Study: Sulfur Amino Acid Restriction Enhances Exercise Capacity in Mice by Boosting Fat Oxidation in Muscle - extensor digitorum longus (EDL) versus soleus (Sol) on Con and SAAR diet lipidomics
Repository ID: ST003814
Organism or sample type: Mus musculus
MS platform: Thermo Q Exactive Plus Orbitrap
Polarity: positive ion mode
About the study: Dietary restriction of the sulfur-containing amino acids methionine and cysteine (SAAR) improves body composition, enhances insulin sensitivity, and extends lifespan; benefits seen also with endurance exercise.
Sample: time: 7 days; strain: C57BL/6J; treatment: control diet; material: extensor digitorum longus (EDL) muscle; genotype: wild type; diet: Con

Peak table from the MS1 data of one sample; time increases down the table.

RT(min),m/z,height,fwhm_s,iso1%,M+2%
8.74,512.467,3.7e5,30,37,-
8.74,672.526,3.6e5,16,43,-
8.74,645.466,3.4e5,9,79,-
8.74,343.224,3.0e5,11,-,-
8.76,341.266,5.0e5,11,-,-
8.76,538.316,2.9e5,11,35,-
8.76,886.544,2.9e5,65,52,-
8.76,461.360,2.8e5,14,-,-
8.76,418.389,2.7e5,10,-,-
8.76,336.311,2.6e5,10,-,-
8.79,319.284,1.1e6,10,18,-
8.79,438.298,7.1e5,14,21,-
8.79,623.452,2.9e5,10,68,-
8.79,860.492,2.1e5,47,47,-
8.79,285.162,1.9e5,9,-,-
8.81,352.321,8.5e5,24,22,-
8.81,334.237,8.4e5,9,18,-
8.81,293.208,5.1e5,10,-,-
8.81,393.372,4.6e5,9,26,-
8.81,333.300,4.1e5,27,-,-
8.81,395.351,2.6e5,24,-,-
8.81,407.352,2.3e5,41,-,-
8.81,375.362,2.1e5,10,-,-
8.81,672.423,2.1e5,11,54,-
8.81,285.242,2.1e5,30,-,-
8.81,570.473,2.0e5,82,-,-
8.81,350.326,2.0e5,26,-,-
8.83,628.500,5.0e5,16,35,-
8.83,388.106,3.8e5,9,-,-
8.83,293.174,3.7e5,11,-,-
8.83,601.440,3.0e5,9,57,-
8.83,631.470,2.8e5,7,54,-
8.83,384.383,2.2e5,11,-,-
8.86,351.206,8.3e5,10,21,-
8.86,443.334,2.7e5,13,-,-
8.86,377.232,2.1e5,10,-,-
8.86,686.439,1.9e5,17,-,-
8.88,323.175,8.6e5,10,21,-
8.88,579.427,3.0e5,9,51,-
8.90,281.247,1.6e6,30,22,-
8.90,506.280,1.6e6,10,34,-
8.90,409.367,4.9e5,27,30,-
8.90,579.370,2.6e5,9,44,-
8.90,391.357,2.3e5,14,-,-
8.93,337.252,3.9e5,13,-,-
8.93,337.191,3.6e5,10,-,-
8.93,333.279,3.1e5,24,-,-
8.93,868.533,2.0e5,71,49,-
8.95,584.473,7.5e5,14,30,-
8.95,251.179,2.2e5,13,-,-
8.95,557.414,2.1e5,7,56,-
8.95,582.509,2.0e5,102,-,-
8.98,339.325,1.3e6,13,25,-
8.98,323.294,1.1e6,11,23,-
8.98,878.539,2.5e5,50,-,-
8.98,311.200,2.3e5,10,-,-
8.98,265.195,2.2e5,11,-,-
9.00,394.352,7.9e5,13,-,-
9.00,377.326,4.1e5,13,-,-
9.00,297.279,3.4e5,48,-,-
9.00,822.549,2.6e5,24,46,-
9.00,337.310,2.5e5,33,-,-
9.00,399.308,1.9e5,11,-,-
9.02,371.101,1.2e6,10,20,16
9.02,442.389,9.3e5,16,24,-
9.02,251.047,4.2e5,9,-,-
9.02,636.254,4.2e5,10,40,23
9.02,259.169,3.4e5,11,-,-
9.02,338.269,2.9e5,13,-,-
9.02,537.149,2.6e5,9,-,-
9.02,582.207,2.5e5,10,-,-
9.02,343.224,2.4e5,11,-,-
9.02,608.393,2.3e5,17,38,-
9.02,298.274,2.3e5,9,-,-
9.02,535.400,2.1e5,9,48,-
9.02,695.413,1.9e5,11,-,-
9.05,704.436,1.4e6,9,40,10
9.05,421.367,7.4e5,23,27,-
9.05,690.457,6.0e5,11,40,-
9.05,464.314,4.5e5,16,29,-
9.05,709.392,3.4e5,9,41,-
9.05,508.473,3.4e5,31,-,-
9.05,494.457,3.2e5,24,36,-
9.05,315.232,2.8e5,24,-,-
9.05,750.442,1.9e5,7,-,-
9.07,540.447,9.9e5,14,27,-
9.07,357.278,5.3e5,17,23,-
9.07,554.478,2.5e5,127,35,-
9.09,277.213,6.5e5,9,-,-
9.09,255.232,2.5e5,17,-,-
9.09,822.500,2.0e5,10,42,-
9.12,402.336,4.9e5,14,31,-
9.12,355.263,3.5e5,70,-,-
9.12,418.331,3.1e5,10,-,-
9.14,257.226,1.8e6,14,20,-
9.14,325.213,8.0e5,13,19,-
9.14,376.321,3.2e5,19,-,-
9.14,333.315,2.9e5,17,-,-
9.14,341.208,2.3e5,11,-,-
9.14,348.289,2.1e5,16,-,-
9.14,390.336,2.1e5,27,-,-
9.14,337.346,1.8e5,11,-,-
9.17,263.237,1.3e6,27,18,-
9.17,566.345,4.6e5,17,34,-
9.17,804.489,2.9e5,10,45,-
9.17,813.573,2.4e5,10,74,-
9.17,450.430,2.4e5,10,-,-
9.17,355.281,2.4e5,14,-,-
9.17,432.404,2.0e5,11,-,-
9.19,362.186,1.4e6,9,23,-
9.19,325.310,5.5e5,19,24,-
9.19,791.560,2.8e5,10,83,-
9.19,425.287,2.2e5,10,-,-
9.19,328.284,1.9e5,10,-,-
9.21,496.421,1.1e6,14,27,-
9.21,420.331,7.1e5,9,-,-
9.21,468.441,3.9e5,26,-,-
9.21,280.263,2.8e5,13,-,-
9.24,315.174,7.4e5,10,24,-
9.24,389.268,2.7e5,10,-,-
9.24,920.688,2.3e5,11,52,-
9.24,506.384,2.0e5,14,-,-
9.26,259.242,7.3e5,13,20,-
9.26,269.247,6.8e5,11,22,-
9.26,769.547,3.2e5,10,88,-
9.26,363.206,2.8e5,11,-,-
9.26,806.505,2.4e5,30,-,-
9.26,337.156,2.1e5,9,-,-
9.28,299.200,1.7e6,10,22,-
9.28,375.323,1.3e6,9,19,-
9.28,452.446,1.2e6,9,30,-
9.28,370.367,7.5e5,10,23,-
9.28,697.645,6.8e5,11,49,-
9.28,398.399,6.3e5,10,26,-
9.28,426.430,5.3e5,10,30,-
9.28,403.284,4.1e5,11,25,-
9.28,379.284,3.5e5,11,-,-
9.31,747.534,3.8e5,10,91,-
9.31,876.661,3.0e5,10,45,-
9.31,321.182,2.8e5,9,-,-
9.31,550.387,2.8e5,14,-,-
9.31,322.271,2.8e5,9,-,-
9.31,347.294,2.7e5,113,-,-
9.31,712.454,2.2e5,10,-,-
9.33,295.263,4.9e5,37,-,-
9.33,365.341,4.7e5,13,22,-
9.33,253.195,3.4e5,24,-,-
9.33,425.398,2.4e5,10,-,-
9.36,452.394,1.2e6,13,24,-
9.36,405.334,9.4e5,10,23,-
9.36,739.596,8.8e5,17,49,13
9.36,816.719,5.8e5,13,60,-
9.36,725.520,5.1e5,11,69,-
9.36,482.457,5.0e5,16,33,-
9.36,762.672,2.5e5,10,49,-
9.36,428.409,2.1e5,9,-,-
9.36,347.331,2.1e5,10,-,-
9.38,496.472,1.5e6,13,32,-
9.38,257.190,2.5e5,16,-,-
9.38,405.372,2.2e5,14,-,-
9.38,696.526,2.0e5,13,-,-
9.40,510.488,1.3e6,13,33,-
9.40,440.410,9.1e5,13,27,-
9.40,341.305,7.8e5,11,24,-
9.40,253.252,6.7e5,10,22,-
9.40,522.488,6.0e5,14,40,-
9.40,524.504,5.2e5,13,32,-
9.40,277.213,4.3e5,9,-,-
9.40,832.635,3.3e5,10,54,-
9.40,445.365,2.7e5,14,-,-
9.43,720.468,1.1e6,10,44,-
9.43,465.275,5.9e5,10,29,-
9.43,703.508,4.9e5,10,78,-
9.43,277.252,2.9e5,67,-,-
9.43,538.364,2.5e5,10,-,-
9.43,725.424,2.2e5,10,49,-
9.43,435.383,2.0e5,17,-,-
9.45,283.205,1.5e6,11,20,-
9.45,852.538,4.4e5,28,48,-
9.45,518.369,2.1e5,11,-,-
9.47,637.305,7.8e5,10,35,-
9.47,307.203,5.3e5,11,20,-
9.47,347.258,5.2e5,10,22,-
9.47,681.495,4.9e5,11,77,-
9.47,386.305,4.9e5,10,29,-
9.47,595.376,3.9e5,7,46,-
9.47,552.499,3.7e5,17,35,-
9.47,331.164,3.3e5,10,-,-
9.47,488.270,1.9e5,8,-,-
9.47,652.500,1.9e5,17,-,-
9.50,679.418,7.7e5,8,46,-
9.50,654.332,7.1e5,8,32,-
9.50,315.253,5.1e5,10,-,-
9.50,788.609,3.5e5,10,50,-
9.50,325.156,3.2e5,8,-,-
9.50,475.376,2.8e5,10,-,-
9.50,756.541,2.6e5,10,-,-
9.50,337.234,2.4e5,8,-,-
9.50,710.395,2.1e5,8,-,-
9.50,736.410,2.0e5,8,55,-
9.50,542.478,1.9e5,75,-,-
9.50,685.624,1.8e5,66,55,-
9.52,408.368,8.4e5,13,-,-
9.52,323.198,7.3e5,25,21,-
9.52,345.180,4.4e5,11,22,-
9.52,391.341,4.0e5,11,-,-
9.52,892.531,4.0e5,10,58,-
9.52,423.214,3.7e5,35,23,-
9.52,503.407,3.5e5,15,26,-
9.52,413.323,3.4e5,11,-,-
9.52,354.336,3.4e5,11,-,-
9.52,336.326,2.8e5,11,-,-
9.52,278.245,2.7e5,8,-,-
9.52,269.190,2.4e5,32,-,-
9.54,267.211,1.2e6,11,20,-
9.54,659.482,4.9e5,11,73,-
9.54,645.389,3.9e5,8,49,-
9.54,376.318,2.7e5,8,-,-
9.54,295.206,2.3e5,10,-,-
9.57,326.305,1.2e6,10,20,-
9.57,348.287,3.2e5,10,-,-
9.57,419.349,3.1e5,11,-,-
9.57,526.483,2.8e5,52,-,-
9.57,367.357,2.7e5,13,-,-
9.59,317.247,8.7e5,11,23,-
9.59,498.452,6.7e5,18,28,-
9.59,446.347,4.5e5,15,22,-
9.59,744.583,4.2e5,10,43,-
9.59,404.352,3.8e5,21,-,-
9.59,700.442,3.2e5,8,45,-
9.61,451.303,5.1e5,17,23,-
9.61,637.468,5.0e5,10,83,-
9.61,372.347,4.7e5,10,23,-
9.61,580.530,4.6e5,21,41,-
9.61,481.425,4.5e5,15,32,-
9.61,378.336,3.1e5,10,-,-
9.61,847.553,2.7e5,35,-,-
9.61,608.473,2.2e5,18,-,-
9.61,888.524,2.2e5,52,49,-
9.61,392.352,1.9e5,10,-,-
9.64,353.341,1.7e6,10,22,-
9.64,429.321,7.2e5,17,27,-
9.64,538.387,5.6e5,17,29,-
9.64,335.294,3.0e5,45,-,-
9.64,828.502,2.9e5,34,44,-
9.64,554.514,2.6e5,22,38,-
9.66,291.268,8.9e5,27,22,-
9.66,269.226,8.5e5,15,20,-
9.66,458.384,6.4e5,13,24,-
9.66,456.405,5.7e5,15,32,-
9.66,615.455,5.1e5,10,76,-
9.66,540.462,3.5e5,42,31,-
9.66,297.221,3.5e5,11,-,-
9.66,369.336,3.4e5,13,-,-
9.68,337.214,1.5e6,10,22,-
9.68,318.243,5.1e5,15,-,-
9.68,435.419,4.3e5,10,25,-
9.68,281.190,3.8e5,10,-,-
9.68,359.195,3.5e5,20,-,-
9.68,315.232,3.2e5,11,-,-
9.68,365.105,3.1e5,219,-,-
9.68,309.218,2.8e5,20,-,-
9.68,466.249,2.6e5,8,-,-
9.68,332.258,2.4e5,10,-,-
9.68,475.412,2.3e5,10,-,-
9.68,673.420,2.2e5,7,-,-
9.68,494.173,2.1e5,8,-,-
9.71,369.297,5.9e5,11,19,-
9.71,700.557,3.9e5,11,44,-
9.71,270.279,3.8e5,13,-,-
9.71,446.420,2.7e5,11,-,-
9.71,552.535,1.9e5,14,-,-
9.73,353.266,1.3e6,10,19,-
9.73,593.442,5.5e5,10,70,-
9.73,347.315,5.2e5,11,-,-
9.73,710.273,4.5e5,10,53,35
9.73,445.120,3.6e5,11,-,-
9.73,687.604,3.2e5,14,50,-
9.73,364.342,3.1e5,10,-,-
9.73,656.226,2.2e5,8,-,-
9.73,510.437,2.0e5,10,-,-
9.75,313.273,1.8e6,13,21,-
9.75,321.240,1.6e6,8,16,-
9.75,281.247,9.5e5,10,19,-
9.75,331.284,7.0e5,10,22,-
9.75,466.329,5.7e5,14,29,-
9.75,251.047,3.5e5,17,-,-
9.75,371.101,3.2e5,8,-,-
9.75,299.258,2.1e5,11,-,-
9.78,679.635,3.4e5,13,43,-
9.80,656.531,4.2e5,11,40,-
9.80,451.414,3.4e5,15,31,-
9.80,482.420,3.0e5,15,35,-
9.80,426.321,1.9e5,17,-,-
9.82,291.195,5.9e5,10,21,-
9.82,571.429,3.9e5,11,67,-
9.82,304.261,3.9e5,11,-,-
9.82,555.243,3.5e5,10,36,-
9.82,391.203,2.2e5,13,-,-
9.82,786.708,2.0e5,17,48,-
9.85,699.603,1.5e6,13,46,-
9.85,798.708,3.7e5,14,59,-
9.85,295.299,2.8e5,14,-,-
9.85,721.585,2.8e5,10,55,-
9.85,339.289,2.5e5,20,-,-
9.85,772.692,1.9e5,11,-,-
9.87,368.425,5.8e5,13,25,-
9.87,293.284,2.8e5,28,-,-
9.87,466.410,2.4e5,11,-,-
9.89,549.416,4.5e5,10,50,-
9.92,325.271,3.0e5,10,-,-
9.92,550.519,2.7e5,34,38,-
9.92,251.237,2.7e5,13,-,-
9.92,790.559,2.5e5,27,54,-
9.94,381.372,9.8e5,13,28,-
9.94,484.436,6.3e5,14,32,-
9.94,612.504,4.4e5,10,35,-
9.94,303.289,3.2e5,10,-,-
9.96,257.226,1.0e6,20,21,-
9.96,365.341,8.8e5,13,24,-
9.96,806.553,5.2e5,21,46,12
9.96,527.402,3.5e5,8,58,-
9.96,566.514,2.6e5,59,42,-
9.96,536.503,2.2e5,29,-,-
9.96,379.281,2.1e5,20,-,-
9.99,777.718,1.4e6,11,47,13
9.99,798.765,1.1e6,8,54,-
9.99,726.707,9.4e5,10,48,-
9.99,705.636,8.6e5,11,15,-
9.99,763.703,6.7e5,8,46,-
9.99,770.734,4.7e5,10,56,-
9.99,840.775,4.6e5,8,47,-
9.99,826.760,4.0e5,8,58,-
9.99,347.195,3.3e5,18,-,-
9.99,357.299,3.3e5,11,-,-
9.99,327.289,3.1e5,31,-,-
9.99,740.723,2.9e5,8,62,-
9.99,814.760,2.6e5,8,54,-
9.99,854.791,1.8e5,6,-,-
10.01,663.639,5.1e5,13,45,-
10.01,645.628,2.8e5,11,-,-
10.01,345.279,2.0e5,134,-,-
10.03,625.587,9.0e5,11,47,-
10.03,283.205,4.7e5,13,-,-
10.03,647.569,4.4e5,8,31,-
10.03,349.310,4.3e5,74,27,-
10.03,505.389,2.6e5,11,-,-
10.03,812.507,2.0e5,29,-,-
10.06,846.728,7.9e5,21,60,-
10.06,854.553,5.0e5,28,46,-
10.06,811.702,4.4e5,14,62,-
10.06,992.745,3.9e5,10,51,-
10.06,874.760,3.0e5,20,55,-
10.06,833.715,2.7e5,17,-,-
10.06,422.383,2.1e5,10,-,-
10.08,790.702,1.8e6,14,50,-
10.08,803.742,1.8e6,18,31,-
10.08,718.644,1.4e6,11,52,13
10.08,739.574,1.4e6,10,40,-
10.08,384.325,1.3e6,13,30,-
10.08,319.263,8.2e5,8,26,-
10.08,860.744,7.8e5,17,49,-
10.08,406.310,5.4e5,17,37,-
10.08,568.478,5.4e5,8,27,-
10.08,702.213,4.2e5,13,50,-
10.08,834.729,3.7e5,15,69,-
10.08,297.221,2.3e5,12,-,-
10.08,391.356,2.2e5,22,-,-
10.10,797.687,1.5e6,15,56,13
10.10,552.402,1.1e6,14,25,-
10.10,732.660,6.1e5,15,61,-
10.10,701.031,3.6e5,8,-,-
10.13,832.713,3.8e5,20,-,-
10.15,760.692,1.3e6,20,59,-
10.15,533.279,9.7e5,10,43,-
10.15,310.154,8.4e5,10,19,-
10.15,948.718,4.8e5,11,62,-
10.15,463.414,4.5e5,18,36,-
10.15,792.709,3.0e5,13,-,-
10.15,816.718,2.8e5,52,-,-
10.15,483.376,1.8e5,8,-,-
10.17,404.294,1.5e6,11,31,-
10.17,477.383,4.5e5,10,-,-
10.17,804.488,3.9e5,10,57,-
10.17,503.399,2.2e5,10,-,-
10.20,393.372,1.7e6,11,26,-
10.20,266.255,6.4e5,14,-,-
10.20,310.310,3.8e5,11,-,-
10.20,466.461,2.2e5,14,-,-
10.22,365.302,1.6e6,10,22,-
10.22,367.356,5.5e5,11,24,-
10.22,524.452,3.7e5,11,28,-
10.22,790.508,2.5e5,14,-,-
10.22,654.515,2.4e5,8,-,-
10.24,442.425,4.6e5,13,29,-
10.24,788.543,3.7e5,18,47,-
10.24,359.294,2.4e5,124,-,-
10.24,388.378,1.9e5,10,-,-
10.27,546.370,1.4e6,8,35,-
10.27,417.370,1.0e6,8,24,-
